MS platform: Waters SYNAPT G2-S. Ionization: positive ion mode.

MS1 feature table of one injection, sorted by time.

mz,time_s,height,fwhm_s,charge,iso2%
403.361,793,3.2e2,6,-,-
339.288,793,3.0e2,4,-,-
419.316,793,2.5e2,4,-,-
601.519,793,2.5e2,2,-,-
663.451,793,2.3e2,4,-,-
672.518,793,2.3e2,2,-,-
885.712,794,4.8e2,2,-,-
925.685,794,4.6e2,4,-,-
815.564,794,3.4e2,2,-,-
594.763,794,3.4e2,5,-,-
604.536,794,3.0e2,2,-,-
615.488,794,3.0e2,2,-,-
985.716,794,2.6e2,1,-,-
771.599,794,4.1e2,5,-,-
901.710,794,4.0e2,2,-,-
139.123,794,3.7e2,2,-,-
1157.808,794,3.4e2,2,-,-
940.682,794,3.1e2,2,-,-
228.232,794,3.0e2,4,-,-
972.747,794,2.9e2,1,-,-
688.511,794,2.5e2,2,-,-
277.215,794,2.3e2,1,-,-
761.592,794,4.2e2,7,-,-
628.498,794,3.9e2,4,-,-
605.477,794,3.4e2,8,-,-
977.735,794,2.4e2,2,-,-
549.486,794,2.3e2,3,-,-
443.336,794,3.7e2,7,-,-
622.795,794,3.7e2,3,-,-
619.627,794,2.7e2,2,-,-
941.685,795,5.2e2,3,-,-
791.564,795,4.4e2,4,-,-
798.629,795,4.0e2,6,-,-
457.348,795,2.5e2,3,-,-
657.583,795,2.3e2,3,-,-
326.378,795,5.4e2,3,-,-
599.504,795,4.2e2,3,-,-
632.569,795,4.0e2,33,-,-
685.553,795,3.9e2,2,-,-
817.580,795,3.5e2,12,-,-
774.599,795,3.1e2,3,-,-
449.379,795,2.9e2,2,-,-
399.250,795,2.7e2,5,-,-
954.749,795,2.5e2,4,-,-
297.241,795,5.2e2,7,-,-
937.741,795,4.6e2,4,-,-
989.695,795,4.3e2,4,-,-
607.564,795,3.5e2,3,-,-
589.481,795,3.4e2,5,-,-
884.706,795,2.9e2,6,-,-
803.589,795,2.6e2,2,-,-
731.434,796,5.2e2,3,-,-
497.394,796,3.4e2,4,-,-
590.486,796,2.4e2,4,-,-
913.739,796,4.3e2,6,-,-
612.353,796,4.2e2,3,-,-
133.086,796,3.4e2,6,-,-
186.077,796,2.5e2,3,-,-
606.611,796,2.3e2,3,-,-
761.577,797,3.3e2,3,-,-
887.739,797,3.3e2,4,-,-
791.551,797,3.0e2,1,-,-
598.492,797,2.6e2,4,-,-
631.497,797,3.8e2,2,-,-
496.423,797,3.0e2,5,-,-
946.718,797,2.9e2,9,-,-
617.515,797,2.8e2,6,-,-
813.548,797,2.3e2,3,-,-
930.710,797,3.8e2,4,-,-
787.594,797,3.2e2,3,-,-
773.590,797,3.1e2,9,-,-
810.600,797,3.1e2,6,-,-
89.060,797,2.7e2,7,-,-
716.544,797,2.3e2,2,-,-
827.573,797,2.2e2,2,-,-
943.728,797,5.5e2,3,-,-
605.601,797,4.5e2,2,-,-
591.498,797,4.0e2,4,-,-
799.563,797,3.9e2,2,-,-
195.123,797,3.9e2,9,-,-
883.705,797,3.5e2,8,-,-
688.522,797,3.2e2,4,-,-
1157.809,797,2.9e2,3,-,-
601.522,797,2.8e2,4,-,-
803.567,797,2.5e2,1,-,-
835.642,797,2.4e2,2,-,-
685.554,798,5.1e2,4,-,-
545.252,798,4.6e2,2,-,-
945.781,798,4.3e2,7,-,-
969.736,798,3.9e2,12,-,-
793.680,798,3.8e2,4,-,-
281.247,798,3.5e2,6,-,-
859.591,798,3.2e2,2,-,-
801.582,798,3.1e2,8,-,-
783.569,798,3.1e2,5,-,-
897.670,798,2.5e2,2,-,-
313.273,798,4.7e2,2,-,-
465.355,798,3.7e2,6,-,-
171.149,798,3.7e2,5,-,-
607.552,798,3.6e2,2,-,-
519.404,798,3.5e2,21,-,-
887.573,798,3.0e2,4,-,-
791.564,798,5.3e2,2,-,-
372.347,798,4.9e2,11,-,-
405.357,798,4.4e2,8,-,-
938.748,798,4.2e2,8,-,-
760.579,798,3.4e2,4,-,-
580.537,798,3.0e2,3,-,-
969.725,798,3.0e2,3,-,-
855.591,798,2.9e2,3,-,-
968.720,798,2.9e2,2,-,-
961.740,798,2.8e2,3,-,-
557.448,798,2.8e2,4,-,-
622.792,798,2.5e2,2,-,-
474.403,798,4.5e2,5,-,-
1157.800,798,3.4e2,9,-,-
957.684,798,3.2e2,10,-,-
781.669,798,2.9e2,2,-,-
813.601,798,2.3e2,2,-,-
151.038,798,2.3e2,2,-,-
619.622,799,3.1e2,4,-,-
953.728,799,3.1e2,2,-,-
601.470,799,3.1e2,7,-,-
973.697,799,2.2e2,3,-,-
350.255,799,5.4e2,7,-,-
551.502,799,4.8e2,13,-,-
341.094,799,4.6e2,6,-,-
946.787,799,4.4e2,3,1,-
747.567,799,2.6e2,2,-,-
871.733,799,2.3e2,9,-,-
817.577,799,5.2e2,2,-,-
937.748,799,4.3e2,4,-,-
419.317,799,3.2e2,6,-,-
615.319,799,3.0e2,6,-,-
812.535,799,3.0e2,3,-,-
789.589,799,2.8e2,3,-,-
732.549,799,2.6e2,4,-,-
645.501,799,2.3e2,3,-,-
930.744,799,5.5e2,11,-,-
370.357,799,3.8e2,4,-,-
631.491,799,3.5e2,9,-,-
570.460,799,3.0e2,3,-,-
124.965,799,2.8e2,3,-,-
930.753,800,4.1e2,2,-,-
926.685,800,4.0e2,7,-,-
783.579,800,4.0e2,3,-,-
319.288,800,3.9e2,1,-,-
827.632,800,3.3e2,2,-,-
769.594,800,3.2e2,5,-,-
733.549,800,2.8e2,3,-,-
970.746,800,2.3e2,3,-,-
384.331,800,5.1e2,3,-,-
744.444,800,5.1e2,2,-,-
991.709,800,4.1e2,4,-,-
945.706,800,2.9e2,6,-,-
939.674,800,2.6e2,1,-,-
139.124,800,2.7e2,7,-,-
949.716,800,2.5e2,1,-,-
402.357,800,4.9e2,8,-,-
794.683,800,4.2e2,6,-,-
853.653,800,4.1e2,3,-,-
598.489,800,3.9e2,7,-,-
575.507,800,3.8e2,4,-,-
768.668,800,3.6e2,5,-,-
951.722,800,3.2e2,5,-,-
885.710,801,4.2e2,3,1,-
887.555,801,3.4e2,3,-,-
813.613,801,3.2e2,4,-,-
576.505,801,3.1e2,6,-,-
351.254,801,2.8e2,7,-,-
941.679,801,2.6e2,1,-,-
399.250,801,2.3e2,5,-,-
329.250,801,5.1e2,4,-,-
631.618,801,5.1e2,5,-,-
956.743,801,4.6e2,6,1,-
743.936,801,4.2e2,4,-,-
944.726,801,3.9e2,3,-,-
957.699,801,3.8e2,5,-,-
772.618,801,3.4e2,7,-,-
804.601,801,3.3e2,1,-,-
138.056,801,3.3e2,5,-,-
774.591,801,2.9e2,12,-,-
815.598,801,2.8e2,5,-,-
594.766,801,2.6e2,4,-,-
144.066,801,2.6e2,5,-,-
339.288,801,2.3e2,3,-,-
284.295,801,4.1e2,11,-,-
658.506,801,3.9e2,4,-,-
839.639,801,3.6e2,6,-,-
985.735,801,3.5e2,6,-,-
187.144,801,3.4e2,9,-,-
393.308,801,3.2e2,4,-,-
627.531,801,3.1e2,3,-,-
443.311,801,2.3e2,4,-,-
945.722,803,5.4e2,3,-,-
644.495,803,4.4e2,8,-,-
954.748,803,3.0e2,6,-,-
935.730,803,3.0e2,11,-,-
903.727,803,2.9e2,5,-,-
327.234,803,2.5e2,7,-,-
